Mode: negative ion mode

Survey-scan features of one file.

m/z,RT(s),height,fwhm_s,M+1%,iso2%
130.936,641,5.1e0,6,-,-
288.784,641,4.4e0,4,-,-
125.931,641,3.6e1,33,-,-
162.985,641,2.1e1,17,-,-
206.973,642,2.1e1,4,-,-
173.876,642,1.8e1,4,-,-
118.993,643,1.2e1,8,-,-
112.989,643,9.1e0,7,-,-
101.943,643,1.5e1,3,-,-
187.856,643,1.0e1,5,-,-
114.938,644,2.5e1,3,-,-
190.930,644,7.1e0,5,-,-
102.947,645,3.5e1,4,-,-
178.982,645,9.1e0,6,-,-
199.859,646,1.6e1,11,-,-
104.930,646,7.1e0,3,-,-
165.907,646,6.1e0,3,-,-
173.876,646,2.0e1,4,-,-
101.940,646,1.4e1,4,-,-
112.987,646,1.0e1,3,-,-
206.973,647,2.7e1,10,-,-
146.939,647,2.2e1,8,-,-
272.797,647,1.1e1,5,-,-
126.939,648,9.1e0,3,-,-
287.782,648,8.5e0,4,-,-
171.932,649,8.1e0,7,-,-
137.009,649,3.7e1,6,-,-
118.993,650,1.3e1,5,-,-
103.920,650,1.2e1,9,-,-
418.972,651,2.5e1,15,-,-
419.983,651,5.1e0,6,-,-
217.869,651,8.1e0,3,-,-
102.952,652,2.8e1,6,-,-
172.870,652,1.1e1,4,-,-
154.937,652,6.1e0,2,-,-
135.901,652,8.4e0,3,-,-
144.925,653,4.4e1,20,-,-
102.949,654,3.4e1,28,-,-
136.893,654,8.1e0,6,-,-
339.193,654,6.1e0,5,-,-
210.952,654,5.1e0,6,-,-
178.983,654,1.0e1,4,-,-
110.943,654,7.1e0,6,-,-
815.500,655,2.2e1,5,-,-
188.858,655,5.1e0,4,-,-
101.934,655,1.9e1,12,-,-
118.927,655,1.5e1,7,-,-
134.895,655,1.2e1,3,-,-
287.770,655,8.3e0,2,-,-
127.934,656,1.2e1,2,-,-
165.904,656,7.1e0,6,-,-
137.010,656,4.0e1,32,-,-
114.936,656,2.0e1,9,-,-
146.942,657,1.4e1,8,-,-
118.994,657,1.3e1,5,-,-
145.929,657,2.0e1,7,-,-
109.939,657,4.1e0,9,-,-
117.928,658,3.1e1,6,-,-
216.856,658,1.1e1,7,-,-
176.865,660,5.1e0,5,-,-
144.926,661,3.4e1,10,-,-
112.989,661,1.1e1,5,-,-
136.908,661,5.2e0,5,-,-
143.988,662,9.1e0,4,-,-
197.867,662,5.1e0,6,-,-
136.896,662,1.1e1,7,-,-
816.463,662,7.1e0,6,-,-
135.900,663,8.1e0,6,-,-
134.993,664,1.6e1,3,-,-
146.938,664,1.5e1,12,-,-
272.795,664,1.4e1,4,-,-
815.495,665,3.3e1,7,-,-
114.933,665,1.6e1,9,-,-
183.017,665,9.3e0,12,-,-
485.282,665,1.3e1,6,-,-
173.934,665,7.7e0,7,-,-
178.977,666,1.2e1,7,-,-
118.999,666,1.1e1,8,-,-
265.145,666,9.6e0,5,-,-
112.990,666,1.1e1,3,-,-
187.854,666,9.9e0,4,-,-
176.861,666,6.4e0,3,-,-
125.876,666,5.1e0,7,-,-
175.928,666,4.5e0,4,-,-
190.930,667,9.1e0,4,-,-
206.977,667,3.0e1,5,-,-
297.164,667,9.9e0,5,-,-
178.982,668,1.5e1,6,-,-
118.927,668,1.3e1,7,-,-
173.872,668,2.1e1,8,-,-
145.929,668,1.9e1,9,-,-
135.906,668,1.0e1,5,-,-
123.908,668,6.5e0,6,-,-
111.942,668,4.1e0,3,-,-
118.992,671,8.1e0,4,-,-
705.467,671,6.2e0,3,-,-
169.889,671,5.1e0,2,-,-
162.987,672,1.8e1,8,-,-
134.988,673,1.3e1,5,-,-
103.921,674,1.6e1,10,-,-
199.855,674,1.5e1,14,-,-
142.935,674,9.1e0,2,-,-
171.934,674,6.5e0,5,-,-
146.940,675,2.0e1,8,-,-
178.977,675,1.3e1,9,-,-
173.877,675,1.7e1,4,-,-
126.934,675,1.1e1,4,-,-
125.933,677,3.1e1,3,-,-
145.932,677,2.0e1,10,-,-
178.983,677,1.5e1,4,-,-
217.858,677,1.4e1,4,-,-
183.016,677,1.4e1,9,-,-
200.858,677,1.3e1,4,-,-
135.902,677,5.1e0,3,-,-
183.012,678,1.0e1,5,-,-
216.859,678,1.2e1,16,-,-
187.983,679,1.1e1,2,-,-
189.856,679,9.0e0,4,-,-
225.899,679,5.1e0,5,-,-
113.932,679,7.1e0,6,-,-
200.860,681,1.3e1,6,-,-
135.906,681,1.1e1,4,-,-
183.019,682,1.1e1,4,-,-
118.997,682,8.1e0,4,-,-
112.986,683,1.3e1,6,-,-
218.877,683,9.1e0,8,-,-
187.983,683,9.5e0,3,-,-
118.931,684,1.4e1,9,-,-
288.773,684,4.1e0,5,-,-
144.924,684,3.5e1,20,-,-
178.981,684,1.2e1,6,-,-
136.896,684,1.1e1,3,-,-
815.501,685,2.4e1,6,-,-
103.922,685,1.6e1,5,-,-
134.895,685,1.5e1,8,-,-
165.901,685,8.1e0,4,-,-
201.866,685,4.1e0,4,-,-
272.791,685,1.4e1,4,-,-
137.010,686,3.3e1,6,-,-
190.927,686,1.2e1,4,-,-
118.993,686,1.2e1,8,-,-
685.505,686,7.1e0,4,-,-
174.873,686,1.1e1,6,-,-
161.907,686,7.1e0,4,-,-
145.929,687,2.0e1,12,-,-
685.476,687,8.1e0,9,-,-
485.288,688,1.3e1,5,-,-
200.861,688,1.4e1,3,-,-
187.853,688,9.1e0,9,-,-
110.956,688,5.9e0,4,-,-
297.154,689,2.1e1,6,-,-
146.938,689,1.7e1,9,-,-
118.936,689,8.0e0,3,-,-
265.150,690,3.9e1,10,-,-
183.016,690,1.1e1,7,-,-
486.295,690,5.1e0,6,-,-
117.931,691,3.9e1,11,-,-
129.934,691,5.1e0,4,-,-
134.898,691,1.7e1,4,-,-
265.155,692,3.6e1,6,-,-
109.949,692,7.6e0,5,-,-
146.935,692,1.2e1,5,-,-
817.485,693,9.8e0,5,-,-
486.295,693,5.1e0,6,-,-
144.927,694,3.4e1,12,-,-
113.929,694,8.1e0,6,-,-
162.986,694,2.1e1,8,-,-
200.864,694,1.1e1,4,-,-
125.930,695,3.8e1,19,-,-
101.932,695,2.0e1,7,-,-
114.934,695,1.5e1,9,-,-
118.995,695,9.1e0,4,-,-
378.786,695,7.1e0,3,-,-
815.498,695,3.1e1,6,-,-
134.988,695,1.5e1,15,-,-
216.854,695,1.0e1,5,-,-
183.008,696,9.4e0,5,-,-
125.934,696,2.6e1,4,-,-
172.867,696,1.8e1,9,-,-
297.151,696,1.2e1,3,-,-
171.927,696,9.1e0,4,-,-
103.923,697,1.4e1,6,-,-
123.903,697,6.4e0,5,-,-
173.931,697,6.1e0,4,-,-
137.010,697,3.6e1,5,-,-
206.972,697,2.8e1,10,-,-
127.937,697,1.2e1,3,-,-
199.850,698,1.4e1,9,-,-
145.933,698,1.7e1,6,-,-
146.937,698,1.7e1,8,-,-
188.861,699,7.1e0,4,-,-
101.937,699,1.6e1,8,-,-
272.792,699,1.2e1,4,-,-
217.862,699,6.1e0,4,-,-
126.933,701,7.1e0,3,-,-
178.983,701,1.3e1,8,-,-
127.931,701,1.1e1,3,-,-
113.929,701,8.1e0,5,-,-
110.951,701,5.1e0,4,-,-
815.500,702,3.4e1,6,-,-
